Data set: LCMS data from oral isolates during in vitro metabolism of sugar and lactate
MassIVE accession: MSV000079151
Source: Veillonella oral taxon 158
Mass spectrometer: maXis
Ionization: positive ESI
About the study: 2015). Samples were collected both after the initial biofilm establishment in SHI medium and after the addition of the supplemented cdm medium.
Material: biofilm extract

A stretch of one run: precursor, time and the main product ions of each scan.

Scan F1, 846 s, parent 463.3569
strong (>30%): 463.354 461.337
medium (5-30%): 172.114 242.296 257.236 109.105 349.277 158.964 192.049 225.090 460.361 95.089 337.169 195.057 116.058 269.201 461.216 136.121 212.240 419.319 431.288 212.147 214.252 137.003 398.349 195.979 317.125 178.057

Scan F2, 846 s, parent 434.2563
strong (>30%): 167.993 434.254
medium (5-30%): 432.360 431.332 168.996 195.055 169.991 170.990 123.113 155.082 421.309 222.135 177.163 169.093 136.018 199.146 432.119 250.158 365.130 104.047 366.230 410.999 109.099
weak (<5%): 307.206 164.031 393.299 432.271 155.147

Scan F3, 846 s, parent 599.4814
strong (>30%): 599.478 597.459 150.128
medium (5-30%): 310.306 151.131 596.459 596.600 360.032 597.591 596.378 557.474 167.991 172.115 595.445 561.419 596.520 390.275 597.980 271.124 262.143 284.277 564.446 312.322 135.094 189.164 324.207 298.221 320.295

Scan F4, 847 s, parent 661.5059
strong (>30%): 661.500 150.129 359.217
medium (5-30%): 659.440 659.556 521.451 217.104 659.493 659.287 311.297 659.616 366.259 358.222 151.128 173.081 189.146 228.955 284.302 601.478 541.453 188.081 631.453 658.449 345.198 642.430 373.194 292.172 343.223

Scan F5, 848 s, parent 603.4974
strong (>30%): 150.127 601.461 600.477
medium (5-30%): 601.533 600.544 284.303 136.114 174.114 165.113 272.249 151.199 158.111 322.260 544.483 600.599 522.494 335.128 246.154 564.429 230.086 539.424 586.328 189.106 487.472 437.202 469.333 472.418 576.529

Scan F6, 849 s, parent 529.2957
strong (>30%): 310.309 529.291
medium (5-30%): 311.311 362.172 526.543 291.060 292.064 488.400 283.259 273.050 527.431 150.126 124.078 484.457 293.055 527.529 483.450 312.306 116.051 526.438 487.393 135.115 491.430 527.296 363.158 108.082 225.093 233.078

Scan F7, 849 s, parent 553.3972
strong (>30%): 550.627 553.396 551.632
medium (5-30%): 550.537 551.538 313.180 511.391 369.188 551.400 289.248 311.310 513.409 150.127 229.202 271.254 312.327 510.338 550.723 147.118 291.261 366.248 224.216 117.096 121.098 382.350 280.994 483.334 299.346

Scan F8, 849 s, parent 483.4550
strong (>30%): 310.309 311.313
medium (5-30%): 480.453 443.336 481.467 441.140 240.229 481.358 463.353 445.344 480.540
weak (<5%): 441.319 241.237 242.246 444.334 146.098 212.234 137.133 130.155 428.848 443.187 204.185 156.141 167.992 243.948 313.323 461.331 312.312

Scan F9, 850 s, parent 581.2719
strong (>30%): 581.268 150.127 172.115 116.054
medium (5-30%): 578.464 579.468 579.411 578.572 151.127 579.562 282.279 539.410 579.287 226.949 540.203 544.178 212.152 565.449 543.463 281.138 311.315 297.160 578.662 579.651 262.971 343.222 119.088 120.082

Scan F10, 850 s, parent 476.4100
strong (>30%): 476.408
medium (5-30%): 310.306 474.404 135.002 474.325 435.365 311.311 137.016 474.098 270.974 240.269 147.081 183.111 283.267 473.340 433.999 474.249 193.981 213.226 250.179 473.119 275.252 473.439 222.138 173.126 473.388 444.329 158.968

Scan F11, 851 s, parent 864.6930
strong (>30%): 864.689
medium (5-30%): 861.265 471.099 315.013 862.651 445.379 863.123 838.562 861.636 607.331 151.137 355.036 853.014 861.849 150.094 440.282 862.572 325.207 226.954 462.342 473.091 135.104 577.227 820.535 406.962 627.440 732.541 150.129

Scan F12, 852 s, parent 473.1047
strong (>30%): 471.104 473.103 172.116 471.359 433.344
medium (5-30%): 470.363 471.473 270.974 135.001 471.467 427.403 431.327 471.319 470.374 435.367 333.238 116.049 406.730 470.467 471.519 432.333 123.113 167.997 401.274 259.171 357.271 195.064 382.366

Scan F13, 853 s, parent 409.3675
strong (>30%): 409.367
medium (5-30%): 407.333 283.245 407.361
weak (<5%): 365.326 176.156 258.252 145.102 247.158 368.236 150.131 325.287 242.199 161.133 368.320 135.002 187.146 149.127 285.250 119.092 391.334 294.204 333.165 337.056 198.131 163.148 177.169 271.243

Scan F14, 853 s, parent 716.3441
strong (>30%): 716.343 150.128 356.116 151.130
medium (5-30%): 657.542 172.121 714.590 713.477 565.458 179.123 212.110 217.104 324.143 359.113 136.112 167.995 275.160 358.110 597.517 199.177 714.343 655.552 479.355 657.459 271.246 281.191 445.207 283.281

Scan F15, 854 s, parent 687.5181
strong (>30%): 619.526 150.128 685.439 620.531 685.529 684.463
medium (5-30%): 172.118 685.634 151.130 136.108 617.549 685.480 311.293 616.569 621.970 473.100 161.105 641.574 670.562 227.146 173.094 570.386 685.270 485.112 642.769 162.036 287.156 338.248

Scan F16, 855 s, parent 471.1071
strong (>30%): 471.106 172.115 469.346
medium (5-30%): 469.387 468.459 468.368 469.459 173.122 118.050 432.328 468.537 431.330 160.074 451.346 368.400 190.131 231.186 467.495 469.544 204.082 150.136 317.930 268.030 468.331 116.053 265.963 339.340 135.004

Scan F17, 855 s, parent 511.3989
strong (>30%): 511.394 508.579 509.588 508.489 469.347 509.492 471.359 508.532 470.350
medium (5-30%): 265.086 215.149 472.360 468.174 172.115 467.327 256.264 487.356 508.402 509.401 263.087 139.051 266.098 109.103 120.080 137.103 166.102 508.374 107.091

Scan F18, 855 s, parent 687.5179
strong (>30%): 619.524 150.128 620.533
medium (5-30%): 687.509 685.536 621.535 549.482 164.145 547.459 647.469 172.113 621.523 684.443 548.492 685.430 147.086 257.102 569.491 684.510 655.444 173.080 596.458 264.167 667.812 683.965 631.591 255.203 387.246

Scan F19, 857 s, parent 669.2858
strong (>30%): 150.127 464.188 629.461 276.076 669.282 667.549 312.299
medium (5-30%): 465.183 627.384 220.014 667.596 666.597 667.440 667.489 277.085 627.423 136.112 311.293 156.136 116.055 466.113 309.053 600.474 173.081 629.371 222.009 667.610 303.132

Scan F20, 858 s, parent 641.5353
strong (>30%): 641.531 150.128 599.477
medium (5-30%): 600.480 359.219 310.306 639.497 135.103 598.469 570.449 601.480 357.206 145.109 339.193 571.468 639.456 638.655 341.210 381.292 569.483 639.530 638.539 283.264 164.140 638.500 638.578 202.992 167.995

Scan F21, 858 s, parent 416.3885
strong (>30%): 416.387
medium (5-30%): 167.998 254.281 414.321 136.116 129.988 392.283 116.054 349.189 150.128 414.435 414.378 285.304 311.298 400.309 180.086 237.060 319.234 173.079 315.197 379.274 154.115 174.122 280.188 284.293 149.019 414.286 369.398

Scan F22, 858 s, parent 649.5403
strong (>30%): 649.537 150.127
medium (5-30%): 647.457 323.257 647.520 151.130 646.459 361.228 646.621
weak (<5%): 647.629 632.507 611.445 646.503 136.111 264.270 612.459 135.102 265.253 360.227 236.054 635.614 226.957 281.032 175.114 357.214 175.043 324.254 628.424

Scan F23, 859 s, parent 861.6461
strong (>30%): 861.642
medium (5-30%): 859.669 150.129 859.628 217.101 801.598 859.575 791.518 186.124 801.679 835.563 466.396 859.463 153.138 412.190 231.107 216.145 677.604 136.107 384.224 432.371 592.915 369.207 196.107 261.219 474.250 800.644 822.429

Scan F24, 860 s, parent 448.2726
strong (>30%): 448.270 167.992
medium (5-30%): 446.379 446.358 168.995 445.332 169.989 137.131 158.963 283.261 212.023 220.113 446.450 123.117 136.021 242.006 149.131 342.279 243.939 150.124 168.031 226.955 222.123 134.997 284.263 445.372 310.989 311.294

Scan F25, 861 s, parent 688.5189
strong (>30%): 150.129 619.527 620.527
medium (5-30%): 547.463 686.467 621.525 685.540 686.656 172.114 151.133 341.223 685.448 139.109 628.557 614.429 123.102 686.530 241.199 688.524 226.949 657.275 645.444 451.283 125.099 136.119 480.208 512.322 173.079

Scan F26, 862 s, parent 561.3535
strong (>30%): 150.127 561.350 310.306 559.500 559.438 151.131
medium (5-30%): 372.235 558.560 559.392 374.234 375.235 374.187 558.495 558.302 167.992 135.078 169.963 291.149 373.224 310.256 422.877 503.433 135.000 164.143 446.994 449.396 515.328 518.453

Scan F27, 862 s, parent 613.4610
strong (>30%): 613.462 150.126 611.443 310.310
medium (5-30%): 151.128 312.326 592.568 593.567 328.319 611.544 573.513 136.112 610.422 571.483 270.971 579.410 569.479 610.621 610.531 130.158 608.617 342.179 611.237 457.123 295.215 326.310 329.247 391.247

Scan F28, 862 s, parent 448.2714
strong (>30%): 448.269 167.993
medium (5-30%): 243.945 226.955 281.221 446.370 407.326 168.993 446.440 445.345 446.266 170.996
weak (<5%): 136.025 205.196 315.307 404.225 93.068 167.058 138.018 406.353 431.335 169.990 314.992 445.253 282.278 446.220 124.020 237.143

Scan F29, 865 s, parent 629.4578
strong (>30%): 150.127 629.449 627.440
medium (5-30%): 151.131 172.116 627.554 340.197 626.550 136.112 339.194 343.225 135.102 325.171 345.211 611.431 311.306 342.213 341.205 440.374 626.481
weak (<5%): 283.214 626.397 129.990 587.483 134.102 164.140 242.137 323.269

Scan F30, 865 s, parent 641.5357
strong (>30%): 150.127 599.477 641.532
medium (5-30%): 151.131 597.458 600.477 638.487 601.458 136.112 172.118 639.502 638.552 357.214 639.398 359.217 598.455 341.205 158.960 287.038 333.162 507.446 598.492 423.381 313.193 342.209 164.150 639.358 299.142
